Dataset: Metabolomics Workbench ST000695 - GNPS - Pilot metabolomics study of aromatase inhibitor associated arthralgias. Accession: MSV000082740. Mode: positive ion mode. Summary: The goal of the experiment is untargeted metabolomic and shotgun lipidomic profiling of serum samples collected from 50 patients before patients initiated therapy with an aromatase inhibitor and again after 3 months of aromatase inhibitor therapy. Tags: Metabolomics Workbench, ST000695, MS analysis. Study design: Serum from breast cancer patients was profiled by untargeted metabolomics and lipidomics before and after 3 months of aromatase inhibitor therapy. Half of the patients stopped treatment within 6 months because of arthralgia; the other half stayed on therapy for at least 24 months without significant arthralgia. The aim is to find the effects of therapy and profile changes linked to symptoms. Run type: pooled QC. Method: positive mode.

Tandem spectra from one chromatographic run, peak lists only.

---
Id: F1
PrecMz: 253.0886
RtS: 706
mass: [59.0634,116.9684,134.9785,195.0361,253.0885]
height: [42,69,6,100,11]

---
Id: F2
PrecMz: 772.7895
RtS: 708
mass: [184.0729,298.2729,475.5205,492.5465,517.5006,643.6382,755.7601,772.7842]
height: [14,5,54,7,7,7,100,92]

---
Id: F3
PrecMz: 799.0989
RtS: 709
mass: [217.0171,411.0459,605.0734,799.0997]
height: [60,100,28,17]

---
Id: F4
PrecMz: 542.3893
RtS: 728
mass: [101.0612,159.1001,195.0345,217.1429,222.9890,225.0059,235.0271,243.0177,253.0341,348.1444,438.1734,465.2830,507.3297,507.4309,524.3591,525.3599,525.4871,542.3864]
height: [10,1,5,2,1,5,2,1,1,1,2,2,21,2,3,24,8,100]

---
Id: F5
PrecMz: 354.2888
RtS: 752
mass: [59.0518,87.0458,103.0761,117.0925,175.1313,195.0378,203.1251,208.8889,233.9871,279.1589,294.0084,309.2210,312.9709,319.2597,336.1774,336.2564,337.2231,354.2840]
height: [21,22,27,11,22,7,9,7,8,7,9,13,47,11,18,7,85,100]

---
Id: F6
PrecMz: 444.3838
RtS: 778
mass: [59.0631,151.0993,165.0895,185.1167,195.0384,217.0195,250.1765,315.1806,347.3177,362.1907,384.1962,384.2260,406.2094,409.3343,409.3700,427.3093,427.3812,444.3804]
height: [54,2,3,5,4,6,27,17,6,14,5,14,3,2,4,46,23,100]

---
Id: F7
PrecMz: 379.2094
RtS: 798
mass: [76.0404,215.1794,217.0175,233.1895,251.1999,280.2262,308.2218,318.9682,326.2320,344.2424,362.2534]
height: [5,6,34,11,27,9,26,11,100,28,98]

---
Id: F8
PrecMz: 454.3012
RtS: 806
mass: [87.0450,101.0602,149.0226,217.0186,217.1434,218.0206,259.0647,260.0678,394.1581,394.2605,413.2631,419.3355,437.2852,437.3982,454.2972]
height: [4,14,2,16,3,8,32,50,8,4,27,5,2,2,100]

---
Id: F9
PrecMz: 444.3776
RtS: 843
mass: [59.0631,185.1159,195.0318,209.1168,217.0126,250.1768,269.2095,315.1786,347.3194,384.2166,399.2488,406.2041,409.3048,409.3645,426.3098,427.3097,427.3728,444.3799]
height: [43,4,7,7,10,29,4,22,24,17,8,7,9,5,7,43,20,100]

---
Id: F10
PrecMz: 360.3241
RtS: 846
mass: [85.0301,105.0344,127.0390,145.0497,163.0749,217.0161,231.1754,249.1844,306.2035,318.9675,324.2176,325.1141,342.2285,343.1057,343.1534,360.3229]
height: [4,15,7,12,70,4,3,4,3,7,12,8,8,3,10,100]

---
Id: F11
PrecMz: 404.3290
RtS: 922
mass: [59.0629,129.0172,157.0126,207.0334,217.0200,223.0689,274.1044,281.0538,297.0872,330.1623,363.0771,369.2395,369.3005,369.3290,386.1833,387.2911,387.3249,404.3256]
height: [59,16,11,10,13,16,10,16,16,15,14,32,48,16,15,13,18,100]

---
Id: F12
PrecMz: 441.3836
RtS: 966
mass: [59.0636,195.0370,259.0644,320.9916,336.9742,337.0102,356.1844,362.9907,364.2013,378.1844,380.9636,381.0007,381.0215,381.2039,381.2353,383.3089,424.2659,441.3773]
height: [68,40,41,22,38,35,30,21,62,80,26,20,46,20,36,100,30,85]

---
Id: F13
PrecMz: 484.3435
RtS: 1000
mass: [101.0600,159.1024,195.0387,217.1419,422.1847,423.9525,424.1743,448.1342,467.3234,484.3461]
height: [27,4,3,10,9,7,4,2,52,100]

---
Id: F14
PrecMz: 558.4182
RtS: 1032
mass: [59.0517,117.0900,175.1326,195.0363,233.1745,285.2442,291.2157,313.2728,364.2039,388.2036,462.9840,475.0105,498.1806,498.2909,523.4678,541.3924,558.4183]
height: [5,6,5,3,6,2,4,4,2,3,4,3,5,2,13,37,100]

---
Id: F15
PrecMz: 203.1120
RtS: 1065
mass: [61.9300,82.9993,101.0089,101.9506,102.9548,111.0051,119.0196,120.9411,120.9655,130.9601,138.9491,143.0186,143.0556,161.0307,161.0660,161.9674,162.0054,203.1098]
height: [12,85,100,6,24,9,15,14,11,6,5,26,61,7,24,72,5,19]
